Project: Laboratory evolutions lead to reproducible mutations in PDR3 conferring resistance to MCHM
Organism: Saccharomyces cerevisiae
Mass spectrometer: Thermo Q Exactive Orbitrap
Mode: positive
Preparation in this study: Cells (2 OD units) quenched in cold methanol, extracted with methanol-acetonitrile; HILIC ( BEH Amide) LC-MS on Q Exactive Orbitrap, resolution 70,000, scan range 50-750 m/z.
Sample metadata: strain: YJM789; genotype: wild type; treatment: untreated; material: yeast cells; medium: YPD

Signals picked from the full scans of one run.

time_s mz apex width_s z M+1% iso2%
42 295.152 1.3e5 22 - - -
43 59.074 9.6e5 3 - - -
43 130.087 5.6e5 4 - - -
43 136.076 3.3e5 6 - - -
43 131.061 3.3e5 4 - - -
43 239.176 3.0e5 13 - - -
43 200.055 2.5e5 6 - - -
43 129.139 2.4e5 7 - - -
43 147.077 2.0e5 7 - - -
43 182.104 1.9e5 5 - - -
43 406.389 1.7e5 4 - - -
43 210.197 1.4e5 4 - - -
43 111.522 1.4e5 12 - - -
43 370.301 1.3e5 22 - - -
43 274.171 1.3e5 17 - - -
43 318.279 1.2e5 36 - - -
43 196.126 1.0e5 4 - - -
43 134.097 1.0e5 4 - - -
43 406.353 8.9e4 9 - - -
44 205.121 1.8e6 5 - - -
44 181.010 4.4e5 5 - - -
44 190.083 3.3e5 7 - - -
44 87.092 3.1e5 54 - - -
44 71.086 2.3e5 5 - - -
44 311.083 2.2e5 4 - - -
44 136.087 1.9e5 8 - - -
44 184.170 1.6e5 4 - - -
44 320.288 1.4e5 6 - - -
44 425.367 1.4e5 43 - - -
44 273.160 1.1e5 14 - - -
45 138.043 8.7e5 5 - - -
45 102.092 7.2e5 29 - - -
45 175.002 6.7e5 5 - - -
45 145.050 4.5e5 6 - - -
45 294.093 2.4e5 5 - - -
45 203.786 1.6e5 3 - - -
45 199.181 1.1e5 34 - - -
45 156.139 1.1e5 13 - - -
46 307.223 8.6e5 4 - - -
46 242.079 8.3e5 5 - - -
46 429.221 5.2e5 4 - - -
46 179.118 4.9e5 13 - - -
46 51.031 4.8e5 6 - - -
46 137.040 4.3e5 5 - - -
46 429.319 3.7e5 35 - - -
46 178.073 2.7e5 5 - - -
46 59.073 2.3e5 4 - - -
46 386.296 1.8e5 32 - - -
46 443.334 1.5e5 56 - - -
46 393.210 1.4e5 14 - - -
46 397.208 1.4e5 10 - - -
46 231.121 1.2e5 9 - - -
46 183.092 2.1e6 5 1 16 -
46 330.166 1.5e6 11 1 19 -
46 195.113 9.7e5 10 1 13 -
46 138.092 8.8e5 11 - - -
46 104.111 7.1e5 4 - - -
46 105.105 5.2e5 4 - - -
46 331.209 5.0e5 55 - - -
46 204.105 4.5e5 5 - - -
46 204.079 4.5e5 7 - - -
46 413.324 3.3e5 52 - - -
46 374.130 2.6e5 12 - - -
46 284.064 2.3e5 5 - - -
46 229.141 2.2e5 41 - - -
46 167.032 1.9e5 5 - - -
46 389.251 1.9e5 34 - - -
46 104.103 1.8e5 5 - - -
46 473.345 1.7e5 44 - - -
46 162.113 1.3e5 6 - - -
46 200.238 1.1e5 15 - - -
46 373.220 1.1e5 22 - - -
46 283.175 9.0e4 13 - - -
47 113.108 9.1e5 5 - - -
47 97.077 8.6e5 5 - - -
47 273.167 7.2e5 55 - - -
47 180.102 7.2e5 9 - - -
47 231.098 6.4e5 6 - - -
47 352.148 3.8e5 12 - - -
47 101.108 3.6e5 4 - - -
47 305.157 3.6e5 55 - - -
47 191.066 3.0e5 6 - - -
47 208.134 2.1e5 6 - - -
47 275.061 2.0e5 8 - - -
47 326.378 1.6e5 38 - - -
47 540.447 1.3e5 40 - - -
47 57.070 9.5e4 3 - - -
48 197.129 1.8e6 6 1 11 -
48 163.123 1.0e6 3 - - -
48 118.066 9.8e5 5 - - -
48 129.103 9.6e5 4 - - -
48 173.202 8.1e5 5 - - -
48 385.293 7.5e5 50 - - -
48 128.107 6.5e5 5 - - -
48 139.087 6.1e5 6 - - -
48 123.094 3.6e5 4 - - -
48 440.373 3.6e5 4 - - -
48 258.135 2.7e5 3 - - -
48 225.160 2.4e5 15 - - -
48 77.039 1.9e5 3 - - -
48 315.178 1.2e5 40 - - -
48 443.298 1.2e5 20 - - -
48 388.394 1.2e5 9 - - -
49 148.043 1.7e6 6 - - -
49 341.266 1.4e6 52 - - -
49 72.082 1.4e6 5 - - -
49 181.145 1.2e6 5 - - -
49 221.129 5.6e5 5 - - -
49 221.059 3.6e5 6 - - -
49 149.056 2.9e5 5 - - -
49 148.994 2.7e5 22 - - -
49 536.302 2.6e5 3 - - -
49 192.102 1.9e5 3 - - -
49 313.234 1.5e5 45 - - -
49 280.166 1.5e5 5 - - -
49 75.094 1.3e5 14 - - -
49 289.126 1.2e5 9 - - -
49 132.003 1.0e5 6 - - -
50 124.076 1.8e6 4 - - -
50 141.102 6.3e5 6 - - -
50 168.099 2.3e5 4 - - -
50 236.128 1.6e5 7 - - -
50 329.230 1.1e5 8 - - -
50 144.113 9.9e4 4 - - -
50 102.103 7.3e5 4 - - -
50 109.077 5.6e5 4 - - -
50 204.115 4.6e5 5 - - -
50 147.115 3.2e5 6 - - -
50 181.098 3.1e5 12 - - -
50 87.045 2.4e5 4 - - -
50 249.108 1.3e5 5 - - -
50 271.152 1.2e5 19 - - -
50 399.308 1.2e5 16 - - -
50 102.125 1.2e5 11 - - -
50 427.303 1.1e5 26 - - -
50 487.361 8.6e4 3 - - -
51 166.087 2.4e6 6 1 8 -
51 133.076 1.6e6 3 - - -
51 155.129 1.3e6 6 - - -
51 217.105 1.2e6 55 - - -
51 124.087 1.1e6 4 - - -
51 229.155 9.6e5 6 1 12 -
51 261.131 7.4e5 52 - - -
51 202.144 6.8e5 6 - - -
51 207.113 4.4e5 5 - - -
51 265.097 4.4e5 4 - - -
51 107.967 3.8e5 9 - - -
51 342.270 3.0e5 43 - - -
51 195.161 2.5e5 6 - - -
51 383.193 2.4e5 8 - - -
51 355.246 2.3e5 52 - - -
51 329.157 1.8e5 13 - - -
51 295.152 1.5e5 21 - - -
51 114.103 1.5e5 7 - - -
51 189.102 1.4e5 5 - - -
51 548.380 1.4e5 10 - - -
51 405.174 1.1e5 8 - - -
51 271.090 1.1e5 6 - - -
51 438.343 1.1e5 30 - - -
51 245.129 9.6e4 5 - - -
51 328.321 9.5e4 11 - - -
51 311.220 8.5e4 6 - - -
52 241.155 8.2e5 10 1 16 -
52 369.298 5.3e5 55 - - -
52 708.512 1.7e5 14 - - -
52 215.139 1.6e5 11 - - -
52 125.071 1.5e5 8 - - -
52 61.042 1.4e5 7 - - -
52 199.144 1.3e5 5 - - -
52 546.401 1.2e5 10 - - -
52 523.324 1.2e5 14 - - -
52 141.091 1.1e5 10 - - -
52 146.060 1.1e5 15 - - -
52 289.162 1.1e5 14 - - -
52 369.225 9.9e4 19 - - -
52 365.157 9.0e4 6 - - -
52 231.084 8.5e4 8 - - -
53 106.069 1.1e6 4 - - -
53 89.043 3.8e5 4 - - -
53 160.108 3.5e5 4 - - -
53 215.126 3.4e5 49 - - -
53 379.159 3.0e5 11 - - -
53 213.103 2.9e5 3 - - -
53 225.124 1.7e5 11 - - -
53 211.109 1.5e5 30 - - -
53 227.139 1.4e5 17 - - -
53 406.244 1.3e5 10 - - -
53 383.277 1.3e5 31 - - -
53 376.233 1.2e5 14 - - -
53 434.275 1.0e5 7 - - -
53 433.242 1.0e5 9 - - -
53 390.187 9.2e4 6 - - -
53 381.189 8.6e4 8 - - -
53 334.295 7.8e4 7 - - -
54 144.081 8.5e5 5 - - -
54 357.177 7.8e5 8 1 16 -
54 161.108 6.7e5 4 - - -
54 164.093 3.9e5 3 - - -
54 346.223 2.2e5 10 - - -
54 191.082 1.4e5 6 - - -
